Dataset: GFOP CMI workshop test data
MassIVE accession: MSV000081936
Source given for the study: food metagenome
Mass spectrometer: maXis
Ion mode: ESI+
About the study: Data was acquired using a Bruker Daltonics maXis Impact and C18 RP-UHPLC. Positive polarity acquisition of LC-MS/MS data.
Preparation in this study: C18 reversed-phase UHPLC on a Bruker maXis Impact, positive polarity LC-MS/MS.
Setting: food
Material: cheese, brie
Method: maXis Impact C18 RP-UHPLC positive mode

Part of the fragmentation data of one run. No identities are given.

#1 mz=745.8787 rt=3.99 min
185.1636 100
436.2275 85
169.1323 69
226.1165 68
497.2322 66
197.1272 64
213.1576 50
129.1008 47
201.0862 42
425.2484 42
395.6940 39
218.1137 37
244.0921 37
524.3161 36
228.1340 34
354.2112 32
200.1016 31
86.0960 31

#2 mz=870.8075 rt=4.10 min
279.1325 100
870.8068 53
315.1997 50
226.1172 44
129.1013 38
428.2837 37
216.1326 33
166.0865 26
354.2100 25
369.2511 21
574.8574 20
237.1248 18
280.1335 16
624.4053 16
233.1268 16
115.0845 15
389.1797 15
198.1217 15

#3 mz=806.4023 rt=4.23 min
245.1118 100
489.2306 37
560.2662 14
806.4017 13
217.1326 12
247.1427 12
490.2337 11
246.1149 11
318.1784 9
316.1630 9
392.1796 9
562.2957 8
219.1468 8
120.0800 8
415.2314 6
169.0952 5
534.3004 5
288.1680 4

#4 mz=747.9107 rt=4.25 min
662.8588 100
663.3600 76
226.1167 39
355.1586 34
663.8608 33
454.2256 14
654.3472 14
198.1224 14
143.1166 13
175.1178 9
654.8470 9
664.3630 9
115.0860 8
747.9092 8
515.3262 7
644.3669 6
356.1625 6
227.1197 5

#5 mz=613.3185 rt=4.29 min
120.0796 100
219.1476 83
247.1424 41
227.1010 38
217.1318 35
169.0961 24
199.1065 19
129.1014 18
326.1702 16
245.1261 14
141.1003 14
220.1505 10
121.0832 9
70.0653 8
186.1217 7
262.1012 7
507.2565 7
240.1310 7

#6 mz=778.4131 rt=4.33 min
136.0747 100
292.1270 90
181.0962 52
421.1695 41
778.4118 35
197.1274 29
169.1320 28
258.1057 22
293.1308 21
568.3301 18
568.8296 18
422.1744 16
769.4297 16
275.1020 15
120.0796 15
279.1315 15
770.4170 12
632.8513 11

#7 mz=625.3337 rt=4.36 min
622.0240 100
623.0281 28
540.0009 11
477.9861 5
120.0791 5
558.0150 4
475.9898 3
393.9702 3
455.9833 2
413.9744 2
541.0037 2
129.1015 2
116.0701 2
415.9710 2
593.8051 1
299.2061 1
279.1679 1
331.9506 1

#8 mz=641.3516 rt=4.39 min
333.0606 100
567.3109 20
355.1592 13
454.2251 12
334.0639 12
86.0957 11
468.2416 11
226.1173 8
568.3115 7
539.3160 5
245.1823 5
244.0904 4
335.0590 4
469.2447 4
132.1020 3
183.1484 3
102.0538 3
228.1322 3

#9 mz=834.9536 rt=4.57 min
292.1275 100
834.9539 70
136.0744 70
421.1696 67
229.1533 63
181.0959 44
624.8723 32
169.1326 25
625.3745 24
197.1279 24
293.1308 18
275.1016 17
422.1725 16
730.3736 15
258.1073 15
625.8757 12
264.1323 11
310.2114 9

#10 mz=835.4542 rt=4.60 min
292.1277 100
136.0743 76
229.1537 57
421.1703 55
835.4529 54
181.0964 46
624.8753 27
169.1321 23
625.3737 22
197.1277 22
293.1310 20
275.1014 19
258.1081 17
422.1720 15
730.3753 12
230.1571 10
686.3984 9
310.2136 9

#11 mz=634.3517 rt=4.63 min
136.0745 100
249.1587 52
277.1523 19
334.1747 18
137.0777 13
175.1186 12
250.1615 12
529.3387 9
86.0966 8
221.0928 7
193.0960 7
335.1777 5
469.2412 5
278.1579 4
371.1895 4
129.1006 4
288.2042 3
384.2515 3

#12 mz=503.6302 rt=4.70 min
136.0742 100
249.1609 15
137.0771 13
193.0986 12
101.0722 9
86.0979 9
334.1763 7
371.1767 6
119.0484 5
84.0459 5
221.0906 5

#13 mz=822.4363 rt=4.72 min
136.0751 100
292.1282 32
181.0962 21
226.1173 20
761.4262 17
405.2130 17
249.1573 16
761.9271 15
567.2880 15
268.1634 15
183.1478 14
277.1537 12
732.9155 12
155.0797 12
680.3356 12
129.1008 12
598.8049 12
264.1346 11

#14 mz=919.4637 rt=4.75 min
392.1890 100
410.2029 54
219.1319 53
621.7939 50
323.1695 45
491.2578 43
884.4196 42
884.9216 41
840.4733 40
120.0789 31
885.4246 31
395.2310 29
516.7250 28
509.2685 28
802.7220 25
819.4005 25
526.2657 24
393.1915 23

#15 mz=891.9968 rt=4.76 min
891.9968 100
292.1275 71
421.1695 56
136.0742 39
342.2362 33
681.4144 26
181.0960 24
681.9153 21
730.3724 16
169.1332 13
293.1305 12
275.1004 12
211.1432 12
422.1742 12
197.1276 12
617.2864 11
183.1476 11
258.1072 10

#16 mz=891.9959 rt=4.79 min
292.1272 100
891.9958 90
421.1692 71
136.0746 69
342.2364 47
181.0960 40
681.4135 30
681.9154 27
169.1321 25
197.1269 21
275.1014 19
730.3721 17
211.1434 17
183.1480 17
293.1296 16
617.2896 15
422.1718 15
258.1074 14

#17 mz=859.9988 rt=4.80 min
859.9981 100
258.1064 64
730.9478 50
230.1119 49
169.1325 45
850.9932 37
731.4491 37
850.4921 37
615.8673 32
197.1271 32
441.3047 30
231.1690 30
437.2005 26
240.0968 25
616.3682 22
567.3104 22
851.4963 21
454.2264 21

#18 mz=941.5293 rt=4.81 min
941.5299 100
292.1269 60
421.1687 49
136.0744 37
181.0957 22
441.3038 21
730.9467 19
825.9463 19
730.3714 18
826.4478 17
731.4482 15
882.4881 15
882.9893 14
231.1683 13
617.2883 12
197.1271 11
211.1423 11
615.8656 11

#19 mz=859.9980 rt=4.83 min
859.9973 100
258.1052 87
169.1312 84
230.1119 64
231.1683 59
197.1265 59
441.3025 50
730.9462 49
437.1986 48
310.2092 47
240.0949 45
731.4456 45
850.4941 44
850.9893 44
211.1428 37
338.1331 35
615.8705 30
510.7955 26

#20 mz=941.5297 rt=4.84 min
941.5298 100
292.1269 65
421.1687 51
136.0743 42
181.0958 25
441.3040 22
730.9467 20
825.9467 19
730.3718 18
826.4480 18
731.4481 16
882.4883 15
882.9902 15
231.1683 14
617.2882 12
211.1424 12
197.1268 12
615.8661 12

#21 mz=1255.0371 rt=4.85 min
941.0277 100
941.5295 98
942.0310 55
942.5319 23
421.1687 20
292.1269 16
441.3040 10
825.9463 10
730.9468 9
882.4884 9
882.9902 9
730.3728 9
826.4487 8
943.0328 8
731.4482 7
1151.6859 7
136.0742 6
617.2879 5

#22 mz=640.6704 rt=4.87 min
136.0746 100
181.0957 36
292.1273 23
137.0780 10
169.1316 9
275.1006 7
421.1669 6
147.0426 5
197.1256 5
119.0488 5
258.1057 4
258.0757 4
293.1310 4
230.1122 4
231.1673 4
264.1346 3
182.0975 3
484.2389 3

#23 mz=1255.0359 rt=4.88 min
941.5299 100
941.0279 94
942.0319 55
421.1695 29
292.1271 25
942.5323 20
441.3042 15
730.3721 11
825.9468 11
136.0747 10
882.4888 10
730.9479 10
882.9901 10
826.4485 9
731.4482 9
943.0345 8
1151.6837 7
181.0958 7

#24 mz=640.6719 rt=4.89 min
136.0745 100
181.0959 37
292.1261 18
137.0768 14
275.1009 9
169.1330 8
182.0986 7
86.0952 7
421.1686 7
197.1266 6
258.1074 6
202.0860 5
147.0436 4
230.1117 4
119.0486 4
635.3297 4
227.1046 4
264.1339 4

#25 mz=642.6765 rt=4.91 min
136.0745 100
181.0966 24
292.1245 16
147.0433 11
169.1317 10
640.6744 9
137.0785 8
241.0836 8
275.1033 7
86.0950 7
197.1291 7
258.0765 6
421.1753 6
227.0992 5
583.3212 5
613.3300 5
230.1111 5
231.1668 5

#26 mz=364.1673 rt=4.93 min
120.0800 100
326.1418 36
103.0530 16
121.0830 11
222.1003 8
349.1425 6
235.0903 6
317.1384 5
285.1226 5
262.1224 4
341.1449 3
213.0968 3
301.0829 3
244.0934 3
335.1507 3
72.0828 3
171.0778 3
253.1088 3

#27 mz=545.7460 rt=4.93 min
399.6762 100
400.1780 53
120.0806 44
413.6719 38
545.7485 32
358.1562 29
472.2104 29
422.6773 28
358.6620 20
414.1740 18
335.1525 16
472.7122 13
400.6830 13
423.1806 12
349.1562 12
390.6701 11
326.1442 11
349.6541 9

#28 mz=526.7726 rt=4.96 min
120.0804 100
219.1475 38
227.1003 38
247.1427 36
217.1318 32
245.1266 23
169.0946 23
185.0990 20
166.0843 17
70.0638 16
471.2194 15
228.1051 14
316.1665 13
326.1720 13
121.0827 12
72.0789 12
519.3165 11
248.1469 11

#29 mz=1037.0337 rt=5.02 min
357.1733 100
136.0743 65
292.1291 48
228.1335 45
120.0796 39
928.4904 35
86.0950 34
197.1266 34
907.4800 33
405.2109 32
183.1470 32
129.1021 32
226.1178 31
464.7479 25
714.8708 25
169.1323 24
453.2426 24
358.1761 23

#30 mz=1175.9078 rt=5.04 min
730.9457 100
1151.6874 100
441.3036 98
1080.2462 94
1080.5808 85
731.4475 79
902.5007 66
231.1678 62
1079.9139 60
1080.9136 60
1152.6892 59
428.2846 57
864.8062 55
902.8345 55
940.1946 52
902.1638 52
815.7786 50
421.1690 45

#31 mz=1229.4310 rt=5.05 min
730.9465 100
441.3052 85
1151.6866 73
731.4503 70
1151.9421 69
643.3729 63
1152.2789 58
1152.6918 48
530.2900 48
681.9047 41
974.5277 41
1152.6165 40
974.2026 40
731.9527 39
231.1701 38
839.4925 37
1094.6600 35
1151.6143 34

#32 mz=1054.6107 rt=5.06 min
1054.6117 100
647.3344 51
292.1272 29
227.1734 27
441.3044 25
421.1686 25
648.3375 19
518.2945 19
136.0744 18
534.2520 15
199.1791 14
939.5311 13
939.0291 13
258.1060 13
390.2360 13
956.5383 12
843.4549 10
619.3403 10

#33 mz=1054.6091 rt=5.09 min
1054.6086 100
647.3337 65
292.1255 47
227.1729 41
136.0737 36
421.1677 35
441.3026 32
199.1780 25
518.2932 23
534.2504 22
258.1064 20
390.2337 20
648.3358 18
211.1419 16
619.3395 15
405.2058 15
120.0787 15
843.4523 15

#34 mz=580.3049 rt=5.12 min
169.1322 100
424.2073 61
86.0955 46
70.0660 32
213.0826 29
195.0752 26
338.1313 26
197.1264 25
167.0798 25
500.2806 24
231.1679 22
500.9535 20
241.0775 20
118.0846 19
515.7750 18
514.2690 18

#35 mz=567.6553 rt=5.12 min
169.1310 100
338.1281 50
437.1971 31
86.0950 31
409.2052 31
197.1292 25
510.7993 24
231.1655 22
70.0651 21
183.1443 18
118.0850 17
511.2948 15
410.2456 14
461.2643 13
438.2042 12
170.1355 12
241.0771 12
404.7194 11

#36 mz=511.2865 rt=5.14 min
219.1471 100
120.0795 90
247.1414 50
265.1526 23
171.1479 17
220.1496 15
166.0845 14
72.0803 9
248.1455 9
121.0828 8
199.1422 7
346.2085 4
266.1569 4
167.0873 3
172.1490 2
221.1557 1
511.2895 1
103.0531 1

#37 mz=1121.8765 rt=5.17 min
730.9473 100
731.4466 93
441.3038 93
1008.8716 86
231.1681 84
310.2107 83
1008.5397 74
197.1263 71
169.1323 67
136.0745 66
744.0726 65
421.1690 64
120.0795 61
1094.6655 58
743.7400 58
213.1581 55
830.7903 50
292.1267 49

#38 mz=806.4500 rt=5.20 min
231.1689 100
482.2631 64
369.1782 63
169.1329 51
86.0961 48
341.1848 47
136.0739 40
211.1434 39
339.1689 37
452.2509 36
311.1729 36
359.1957 35
120.0795 29
183.1474 29
264.1209 28
441.3034 27
387.1887 25
645.3199 23

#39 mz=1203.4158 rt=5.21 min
441.3047 100
482.2620 69
1182.1577 50
1151.6893 49
902.4299 48
1181.6571 47
369.1783 43
231.1690 40
1152.6887 39
452.2527 38
341.1816 37
1182.6613 36
645.3260 32
387.1913 31
1200.1710 30
872.4159 29
773.3768 29
351.1680 29

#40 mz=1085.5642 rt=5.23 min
392.1909 100
840.4779 70
410.2020 69
323.1684 66
491.2570 57
120.0796 52
578.2767 39
841.4061 37
526.2670 34
673.3305 33
219.1328 32
395.2269 32
201.1221 31
509.2712 28
622.3494 28
775.3852 27
578.7789 25
231.1699 25

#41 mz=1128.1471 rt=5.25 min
1128.1470 100
261.1581 40
794.4028 39
374.2417 35
441.3044 21
795.4058 16
665.3608 14
233.1631 14
421.1700 12
537.3031 10
405.2106 10
292.1273 10
1012.5639 9
1013.0668 9
375.2443 9
1069.6088 8
1103.6052 8
1094.6632 8

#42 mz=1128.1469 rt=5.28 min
1128.1476 100
261.1579 68
374.2412 59
794.4031 54
441.3042 35
233.1634 23
665.3610 21
421.1700 21
795.4024 21
292.1268 17
537.3017 17
405.2121 14
375.2455 14
1012.5630 14
262.1611 12
1013.0654 12
258.1067 11
1103.6079 11

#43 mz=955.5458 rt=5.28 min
955.5450 100
292.1266 73
421.1693 60
136.0746 37
259.1994 26
825.9464 26
882.4901 24
882.9905 22
826.4484 22
181.0965 22
469.3352 21
730.3716 20
146.1158 15
211.1431 14
744.9620 14
275.1002 14
615.8661 13
617.2883 13

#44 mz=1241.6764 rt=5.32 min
441.3031 100
1131.5664 100
1151.6881 95
1241.6761 94
864.4432 93
649.3167 87
730.9471 82
1131.0652 82
864.9455 81
920.9855 77
921.4883 77
731.4487 76
734.3691 72
807.9026 72
734.8709 69
808.4029 65
1132.0684 59
1152.6862 59

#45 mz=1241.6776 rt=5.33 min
441.3042 100
864.4431 86
1151.6868 83
730.9498 83
1131.5682 78
864.9441 72
1131.0653 70
734.3700 67
920.9863 67
649.3179 63
1152.6890 62
921.4861 58
1241.6782 55
1132.0703 54
807.9027 54
731.4499 54
808.4044 50
649.8207 49

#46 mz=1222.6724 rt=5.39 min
583.3210 100
698.3812 97
1032.6040 60
638.3433 40
584.3253 40
699.3854 38
1033.6066 32
340.1622 31
226.1172 30
455.2615 30
300.1905 29
342.1824 25
227.1010 25
968.5140 20
968.0150 20
453.2406 19
969.0101 18
933.5264 17

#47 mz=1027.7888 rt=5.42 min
120.0792 100
136.0745 46
231.1693 31
169.1324 27
730.9501 23
395.2240 23
183.1477 22
211.1442 22
226.1172 22
86.0962 21
278.1477 21
367.2314 21
526.2644 20
296.1609 20
673.3279 20
197.1272 19
942.8185 18
615.8701 17

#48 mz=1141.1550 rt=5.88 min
400.2551 100
287.1748 88
259.1781 48
820.4189 47
691.3801 42
821.4234 34
563.3217 33
441.3067 31
401.2614 30
692.3788 20
288.1780 19
1141.1594 19
211.1423 14
442.3084 14
1094.6683 12
898.5397 12
1129.6200 12
405.2114 11

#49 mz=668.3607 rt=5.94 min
209.0592 100
622.0261 95
665.2518 31
253.0837 24
666.2505 18
210.0614 13
623.0273 12
540.0092 6
254.0860 5
211.0639 5
133.0888 4
621.9375 3

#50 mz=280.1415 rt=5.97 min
209.0683 100
145.0161 79
145.0845 77
191.0568 72
163.0275 65
173.1162 63
181.0367 60
127.0047 39
173.0465 38
219.0530 26
131.0001 26
243.1574 25
149.0130 20
247.0828 19
112.9896 16
99.0803 16
117.0915 13
155.0371 12

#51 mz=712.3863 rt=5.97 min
709.2754 100
209.0586 96
710.2806 47
253.0855 36
210.0623 19
283.1505 13
254.0848 8
133.0846 6
471.1279 5

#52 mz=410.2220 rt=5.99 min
209.0681 100
317.1249 99
173.1165 93
219.0524 87
163.0273 68
247.0826 61
191.0574 60
279.1096 58
145.0167 56
145.0847 50
181.0377 50
280.1409 44
265.0938 33
201.0427 32
173.0485 29
335.1357 29
237.0627 29
299.1157 26

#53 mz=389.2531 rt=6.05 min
112.0274 100
223.0475 65
189.0944 58
321.1554 40
149.0114 39
131.0012 33
303.1442 25
266.1621 25
247.1214 23
265.1318 23
121.0309 20
167.0193 13
155.1412 12
229.1089 12
322.1639 9
224.0497 5
85.0994 5
93.0196 4

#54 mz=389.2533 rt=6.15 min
321.1569 100
149.0115 88
189.0948 84
223.0483 82
131.0002 79
266.1620 79
303.1460 75
265.1307 56
247.1208 53
112.0271 41
167.0213 37
155.1414 21
198.1012 20
229.1076 17
322.1580 17
211.0998 14
121.0329 10
229.1802 10

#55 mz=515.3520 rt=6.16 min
269.1703 100
266.1617 19
270.1737 16
189.0957 9
321.1581 8
303.1453 5
223.0469 4
112.0270 2
267.1655 2
198.0991 2
149.0116 2
155.1420 2
289.1572 2
247.1205 2
130.9987 1
271.1765 1
229.1769 1
304.1495 1

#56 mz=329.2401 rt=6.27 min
297.2163 100
267.2046 28
138.1275 24
298.2183 12
149.0582 9
279.2058 7
168.1363 7
142.0842 6
144.0977 5
154.1208 4

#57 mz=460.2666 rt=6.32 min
119.0842 100
135.0787 47
107.0838 20
120.0878 12
136.0814 5

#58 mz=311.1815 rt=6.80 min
209.0687 100
191.0578 70
311.1811 28
173.0490 25
210.0712 24
192.0603 17
265.0917 15
155.0369 15
173.1197 13
307.1383 12
247.0852 12
117.0903 12
211.0714 12
131.0020 11
174.0503 11
213.0610 11
112.9902 10
149.0108 9

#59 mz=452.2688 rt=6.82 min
209.0679 100
247.0843 82
173.1164 78
345.1565 75
308.1729 56
191.0582 51
265.0965 49
307.1414 48
363.1677 27
173.0478 27
99.0801 25
229.0739 24
308.6759 23
201.1475 21
259.1361 19
237.0997 16
443.2271 16
155.0376 14

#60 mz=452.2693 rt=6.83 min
201.1473 100
345.1570 97
237.0997 90
219.0529 78
308.1726 65
307.1411 51
145.0853 50
275.1141 44
181.0374 39
163.0273 39
219.0891 35
415.1969 34
201.0429 33
145.0165 33
363.1675 32
237.0632 32
293.1246 29
127.1113 28

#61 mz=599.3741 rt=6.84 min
311.1813 100
308.1731 32
312.1846 17
308.6744 12
201.1474 11
345.1564 7
145.0847 5
415.1983 4
245.1213 3
309.1758 3
127.1108 2
313.1881 2
363.1666 2
307.1413 2
219.0528 2
433.2084 2
327.1449 2
237.0990 2

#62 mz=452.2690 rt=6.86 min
237.0995 100
345.1564 90
308.1728 71
219.0532 68
201.1478 65
145.0854 51
163.0265 39
307.1420 37
219.0888 37
237.0641 35
275.1149 31
181.0376 31
363.1678 31
145.0166 28
293.1252 27
201.0426 23
308.6769 23
201.0801 22

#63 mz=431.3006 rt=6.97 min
294.1935 100
275.1523 82
203.1108 73
349.1882 69
331.1780 61
223.0470 52
149.0108 40
131.0001 40
112.0271 34
294.6969 31
257.1405 18
293.1601 17
167.0226 16
121.0329 12
276.1562 10
212.1163 9
95.0863 9
350.1940 9

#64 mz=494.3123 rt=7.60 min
229.1788 100
373.1871 78
336.2052 67
265.1298 66
219.0532 54
355.1770 51
247.1203 49
443.2294 40
336.7026 36
145.0844 36
303.1458 33
259.1392 32
229.1110 31
317.1617 25
237.0654 24
145.0178 22
163.0253 21
391.1999 19

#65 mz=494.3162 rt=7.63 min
336.2054 100
229.1790 87
373.1885 79
265.1313 75
219.0534 74
247.1212 68
145.0850 48
336.7068 43
303.1464 40
355.1780 39
259.1367 35
201.0425 34
229.1104 34
181.0379 33
237.0627 30
163.0271 29
443.2296 26
335.1720 25

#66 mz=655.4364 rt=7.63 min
339.2130 100
340.2160 20
336.2048 13
336.7061 5
229.1785 3
341.2181 2
145.0851 2
373.1880 2
337.2060 2
259.1379 1
355.1775 1
299.2217 1

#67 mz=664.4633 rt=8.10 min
664.4670 100
622.0312 21

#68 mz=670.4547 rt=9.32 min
670.4517 100
667.3990 7
311.2946 6

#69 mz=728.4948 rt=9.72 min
728.4974 100
389.2531 6
215.1473 4
447.2936 4

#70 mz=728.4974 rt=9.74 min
728.4957 100
447.2915 5
117.0923 4

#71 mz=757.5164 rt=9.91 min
757.5164 100
184.0746 20
389.2521 5
755.4460 4
175.1346 4
621.4145 4
185.0750 3
563.3686 3
505.3377 3
117.0872 2

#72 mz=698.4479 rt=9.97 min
698.4479 100
87.0465 8
675.4396 7
603.5364 5
604.5397 4

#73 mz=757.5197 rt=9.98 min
757.5173 100
184.0724 25
755.4609 8
284.8123 5
389.2542 5

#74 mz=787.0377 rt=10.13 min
787.0395 100
184.0734 36
785.5305 11
389.2536 6
563.3729 5
185.0743 5
175.1349 4
447.2963 3
505.3337 3
603.5286 2
117.0924 2
284.8091 2
737.5142 2
